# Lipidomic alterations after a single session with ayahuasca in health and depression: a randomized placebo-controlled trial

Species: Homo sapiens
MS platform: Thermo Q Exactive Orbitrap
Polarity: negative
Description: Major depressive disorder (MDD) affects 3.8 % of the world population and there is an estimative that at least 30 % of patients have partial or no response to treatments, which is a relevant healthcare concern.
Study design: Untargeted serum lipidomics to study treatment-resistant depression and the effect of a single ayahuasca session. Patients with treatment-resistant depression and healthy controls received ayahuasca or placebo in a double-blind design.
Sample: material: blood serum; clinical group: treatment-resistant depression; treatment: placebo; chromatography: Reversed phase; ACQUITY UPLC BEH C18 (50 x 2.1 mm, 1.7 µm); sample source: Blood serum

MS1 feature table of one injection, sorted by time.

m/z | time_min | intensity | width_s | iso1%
518.9654 | 13.43 | 3.8e5 | 11 | -
688.9882 | 13.43 | 3.4e5 | 10 | -
502.9880 | 13.43 | 3.3e5 | 7 | -
830.9209 | 13.43 | 3.1e5 | 14 | -
260.9460 | 13.43 | 2.8e5 | 11 | -
750.9090 | 13.43 | 2.8e5 | 11 | -
122.0611 | 13.43 | 2.7e5 | 9 | -
584.9908 | 13.43 | 2.6e5 | 7 | -
213.0156 | 13.43 | 1.9e5 | 12 | -
509.0049 | 13.44 | 4.2e5 | 12 | -
434.9478 | 13.44 | 4.0e5 | 20 | -
427.0020 | 13.44 | 3.9e5 | 9 | -
141.0112 | 13.44 | 3.9e5 | 6 | -
748.9195 | 13.44 | 3.6e5 | 11 | -
510.9179 | 13.44 | 3.3e5 | 8 | -
601.0057 | 13.44 | 3.2e5 | 7 | -
189.0073 | 13.44 | 3.0e5 | 17 | -
367.0291 | 13.44 | 2.6e5 | 14 | -
221.9993 | 13.45 | 4.4e5 | 26 | -
697.9904 | 13.45 | 4.2e5 | 18 | -
732.9439 | 13.45 | 3.9e5 | 8 | -
492.9610 | 13.45 | 3.3e5 | 20 | -
763.0127 | 13.45 | 3.1e5 | 10 | -
336.9667 | 13.45 | 2.8e5 | 7 | -
380.0048 | 13.45 | 2.8e5 | 10 | -
617.9584 | 13.45 | 2.5e5 | 5 | -
231.9785 | 13.45 | 2.2e5 | 6 | -
296.0653 | 13.45 | 2.0e5 | 6 | -
508.9366 | 13.45 | 2.0e5 | 8 | -
382.9820 | 13.45 | 1.8e5 | 12 | -
616.9879 | 13.46 | 3.1e5 | 14 | -
415.1741 | 13.46 | 1.7e5 | 9 | -
461.0057 | 13.46 | 1.5e5 | 4 | -
618.9770 | 13.48 | 3.8e5 | 17 | -
814.9444 | 13.48 | 3.6e5 | 11 | -
346.9968 | 13.48 | 2.6e5 | 6 | -
583.0289 | 13.48 | 2.6e5 | 11 | -
401.1813 | 13.48 | 2.1e5 | 4 | -
514.3041 | 13.48 | 1.8e5 | 6 | -
346.0013 | 13.48 | 1.7e5 | 7 | -
314.9802 | 13.49 | 4.4e5 | 25 | -
376.9871 | 13.49 | 3.3e5 | 22 | -
188.0051 | 13.49 | 2.6e5 | 17 | -
535.9559 | 13.49 | 2.6e5 | 7 | -
392.9649 | 13.49 | 2.3e5 | 15 | -
351.9517 | 13.49 | 1.9e5 | 5 | -
459.2240 | 13.49 | 1.8e5 | 6 | -
536.9742 | 13.50 | 4.7e5 | 8 | -
363.0075 | 13.50 | 3.9e5 | 8 | -
657.9575 | 13.50 | 2.9e5 | 5 | -
636.9749 | 13.50 | 2.1e5 | 9 | -
327.1806 | 13.50 | 2.0e5 | 5 | -
140.9724 | 13.50 | 2.0e5 | 28 | -
219.9989 | 13.51 | 4.0e5 | 22 | -
661.5478 | 13.51 | 3.6e5 | 6 | -
494.2240 | 13.51 | 3.6e5 | 13 | -
158.9391 | 13.51 | 3.6e5 | 11 | -
157.0355 | 13.51 | 3.5e5 | 20 | -
361.9894 | 13.51 | 3.4e5 | 20 | -
409.1634 | 13.51 | 3.2e5 | 10 | -
450.1983 | 13.51 | 3.0e5 | 7 | -
113.0608 | 13.51 | 2.6e5 | 11 | -
353.1371 | 13.51 | 2.6e5 | 11 | -
389.0764 | 13.51 | 2.4e5 | 17 | -
475.2545 | 13.51 | 2.4e5 | 12 | -
508.2394 | 13.51 | 2.3e5 | 14 | -
643.5542 | 13.51 | 2.3e5 | 5 | -
371.1708 | 13.51 | 2.3e5 | 12 | -
520.9968 | 13.51 | 2.1e5 | 4 | -
423.1791 | 13.51 | 2.1e5 | 11 | -
517.3015 | 13.51 | 2.0e5 | 6 | -
305.1604 | 13.51 | 1.8e5 | 12 | -
363.2026 | 13.51 | 1.8e5 | 8 | -
345.1921 | 13.51 | 1.7e5 | 7 | -
502.0282 | 13.52 | 3.5e5 | 9 | -
301.0777 | 13.52 | 2.4e5 | 8 | -
255.1238 | 13.52 | 2.0e5 | 21 | -
392.1560 | 13.52 | 1.9e5 | 9 | -
127.9964 | 13.52 | 1.8e5 | 6 | -
218.0427 | 13.52 | 1.8e5 | 6 | -
379.1976 | 13.52 | 1.7e5 | 10 | -
333.1917 | 13.52 | 1.7e5 | 10 | -
236.9713 | 13.53 | 3.9e5 | 21 | -
436.1824 | 13.53 | 2.2e5 | 7 | -
419.2652 | 13.53 | 2.0e5 | 11 | -
457.2438 | 13.53 | 1.9e5 | 12 | -
367.1528 | 13.53 | 1.9e5 | 7 | -
491.2859 | 13.53 | 1.7e5 | 5 | -
315.1811 | 13.53 | 1.7e5 | 7 | -
204.9931 | 13.53 | 1.6e5 | 7 | -
509.2523 | 13.55 | 4.6e5 | 4 | -
566.2820 | 13.55 | 4.3e5 | 5 | -
467.2053 | 13.55 | 4.1e5 | 7 | -
264.9461 | 13.55 | 4.1e5 | 19 | -
552.2663 | 13.55 | 3.9e5 | 11 | -
594.3131 | 13.55 | 3.5e5 | 5 | -
451.2109 | 13.55 | 3.5e5 | 6 | -
433.2440 | 13.55 | 3.4e5 | 7 | -
550.2868 | 13.55 | 3.3e5 | 10 | -
473.2752 | 13.55 | 3.1e5 | 17 | -
550.2501 | 13.55 | 3.1e5 | 7 | -
411.1792 | 13.55 | 3.0e5 | 9 | -
489.2708 | 13.55 | 2.9e5 | 7 | -
492.2451 | 13.55 | 2.9e5 | 6 | -
389.2182 | 13.55 | 2.8e5 | 11 | -
554.2816 | 13.55 | 2.8e5 | 6 | -
481.2211 | 13.55 | 2.7e5 | 7 | -
359.2077 | 13.55 | 2.7e5 | 9 | -
417.2491 | 13.55 | 2.7e5 | 10 | -
445.2440 | 13.55 | 2.6e5 | 12 | -
487.2545 | 13.55 | 2.5e5 | 8 | -
419.2288 | 13.55 | 2.5e5 | 11 | -
503.2864 | 13.55 | 2.5e5 | 14 | -
511.2307 | 13.55 | 2.3e5 | 4 | -
487.2908 | 13.55 | 2.3e5 | 10 | -
525.2467 | 13.55 | 2.3e5 | 9 | -
520.2774 | 13.55 | 2.3e5 | 7 | -
866.5900 | 13.55 | 2.1e5 | 7 | -
403.1969 | 13.55 | 2.0e5 | 14 | -
447.2600 | 13.55 | 2.0e5 | 6 | -
361.2235 | 13.55 | 1.7e5 | 12 | -
343.1761 | 13.55 | 1.7e5 | 13 | -
146.9690 | 13.55 | 1.6e5 | 5 | -
515.2836 | 13.55 | 1.6e5 | 7 | -
287.1140 | 13.55 | 1.5e5 | 9 | -
592.2984 | 13.55 | 1.4e5 | 4 | -
773.9763 | 13.56 | 2.8e5 | 16 | -
243.1601 | 13.56 | 1.9e5 | 19 | -
464.2136 | 13.56 | 1.9e5 | 7 | -
345.2280 | 13.56 | 1.7e5 | 11 | -
271.1915 | 13.56 | 1.7e5 | 9 | -
547.3114 | 13.56 | 1.5e5 | 7 | -
473.2388 | 13.57 | 2.8e5 | 6 | -
375.2389 | 13.57 | 2.3e5 | 5 | -
327.1447 | 13.57 | 1.9e5 | 7 | -
361.1867 | 13.57 | 1.8e5 | 18 | -
153.0920 | 13.57 | 1.5e5 | 11 | -
531.3171 | 13.58 | 2.1e5 | 8 | -
425.1947 | 13.58 | 1.6e5 | 4 | -
405.2129 | 13.58 | 1.6e5 | 8 | -
399.2388 | 13.58 | 1.3e5 | 11 | -
461.2755 | 13.58 | 1.3e5 | 9 | -
331.1764 | 13.60 | 2.4e5 | 12 | -
198.1135 | 13.60 | 2.1e5 | 9 | -
362.0154 | 13.60 | 2.1e5 | 9 | -
117.0558 | 13.60 | 1.8e5 | 11 | -
391.1976 | 13.60 | 1.8e5 | 12 | -
465.1897 | 13.60 | 1.5e5 | 4 | -
355.1761 | 13.61 | 1.6e5 | 9 | -
224.0230 | 13.61 | 1.4e5 | 12 | -
141.0103 | 13.62 | 3.5e5 | 12 | -
216.9810 | 13.62 | 1.7e5 | 10 | -
304.9640 | 13.62 | 1.4e5 | 6 | -
347.1708 | 13.62 | 1.3e5 | 4 | -
183.0330 | 13.62 | 1.3e5 | 7 | -
687.5720 | 13.63 | 3.5e5 | 13 | -
340.2031 | 13.63 | 2.4e5 | 14 | -
517.3015 | 13.63 | 2.4e5 | 6 | -
298.1562 | 13.63 | 2.3e5 | 7 | -
519.2806 | 13.63 | 2.0e5 | 4 | -
116.9208 | 13.63 | 1.7e5 | 9 | -
171.0200 | 13.63 | 1.6e5 | 17 | -
594.3127 | 13.63 | 1.5e5 | 4 | -
347.0655 | 13.63 | 1.2e5 | 6 | -
417.3216 | 13.63 | 1.2e5 | 6 | -
230.0280 | 13.63 | 1.1e5 | 6 | -
775.6121 | 13.64 | 4.5e5 | 4 | -
357.1920 | 13.64 | 3.0e5 | 5 | -
450.1980 | 13.64 | 1.9e5 | 3 | -
211.0975 | 13.64 | 1.5e5 | 6 | -
422.9351 | 13.64 | 1.5e5 | 13 | -
303.1449 | 13.64 | 1.4e5 | 7 | -
188.0102 | 13.64 | 9.6e4 | 8 | -
231.0872 | 13.66 | 4.7e5 | 13 | -
217.0207 | 13.66 | 3.3e5 | 12 | -
136.8630 | 13.66 | 2.9e5 | 14 | -
125.8999 | 13.66 | 2.5e5 | 14 | -
275.1500 | 13.66 | 2.1e5 | 23 | -
682.0122 | 13.66 | 1.6e5 | 4 | -
218.0005 | 13.66 | 1.4e5 | 6 | -
209.0042 | 13.66 | 1.1e5 | 4 | -
127.8973 | 13.68 | 1.4e5 | 8 | -
627.0172 | 13.68 | 1.3e5 | 6 | -
345.1919 | 13.68 | 1.2e5 | 5 | -
197.0820 | 13.68 | 1.1e5 | 6 | -
514.9536 | 13.68 | 8.2e4 | 4 | -
359.0839 | 13.69 | 1.0e5 | 6 | -
127.9965 | 13.70 | 1.2e5 | 13 | -
216.9752 | 13.70 | 1.1e5 | 6 | -
141.0112 | 13.72 | 3.4e5 | 9 | -
158.9888 | 13.72 | 1.6e5 | 11 | -
204.9934 | 13.72 | 1.5e5 | 10 | -
261.1341 | 13.72 | 8.0e4 | 7 | -
125.9001 | 13.73 | 2.4e5 | 4 | -
174.0018 | 13.74 | 3.7e5 | 5 | -
137.0244 | 13.74 | 1.9e5 | 17 | -
226.1450 | 13.74 | 1.2e5 | 14 | -
285.2708 | 13.74 | 8.7e4 | 14 | -
352.9172 | 13.75 | 4.4e5 | 4 | -
247.0136 | 13.75 | 2.4e5 | 9 | -
171.0274 | 13.75 | 1.9e5 | 9 | -
141.0625 | 13.75 | 1.4e5 | 12 | -
257.2122 | 13.75 | 1.2e5 | 12 | -
227.0525 | 13.75 | 9.3e4 | 6 | -
157.9941 | 13.75 | 8.9e4 | 8 | -
358.9342 | 13.76 | 3.8e5 | 6 | -
434.9199 | 13.76 | 3.4e5 | 5 | -
117.0193 | 13.76 | 3.3e5 | 7 | -
282.9483 | 13.76 | 2.4e5 | 5 | -
516.9225 | 13.76 | 2.1e5 | 3 | -
309.0318 | 13.76 | 1.3e5 | 11 | -
230.0278 | 13.76 | 1.1e5 | 5 | -
285.1344 | 13.76 | 9.4e4 | 13 | -
178.9631 | 13.78 | 4.2e5 | 6 | -
141.0237 | 13.78 | 2.7e5 | 10 | -
178.9506 | 13.78 | 1.7e5 | 6 | -
216.9094 | 13.78 | 1.3e5 | 4 | -
213.0155 | 13.78 | 1.2e5 | 7 | -
374.9085 | 13.78 | 1.2e5 | 4 | -
267.2331 | 13.78 | 8.5e4 | 4 | -
167.8775 | 13.78 | 8.0e4 | 8 | -
253.1444 | 13.79 | 7.9e4 | 10 | -
225.7959 | 13.80 | 8.9e4 | 5 | -
113.0244 | 13.80 | 8.2e4 | 10 | -
201.9969 | 13.81 | 1.2e5 | 6 | -
243.9529 | 13.81 | 8.3e4 | 10 | -
148.9701 | 13.83 | 3.1e5 | 10 | -
325.2382 | 13.83 | 7.6e4 | 9 | -
227.0527 | 13.85 | 9.7e4 | 7 | -
415.1970 | 13.86 | 8.2e4 | 4 | -
123.0565 | 13.90 | 7.7e4 | 5 | -
169.0505 | 13.90 | 7.6e4 | 6 | -
189.0768 | 13.93 | 1.0e5 | 8 | -
149.0607 | 13.95 | 7.8e4 | 8 | -
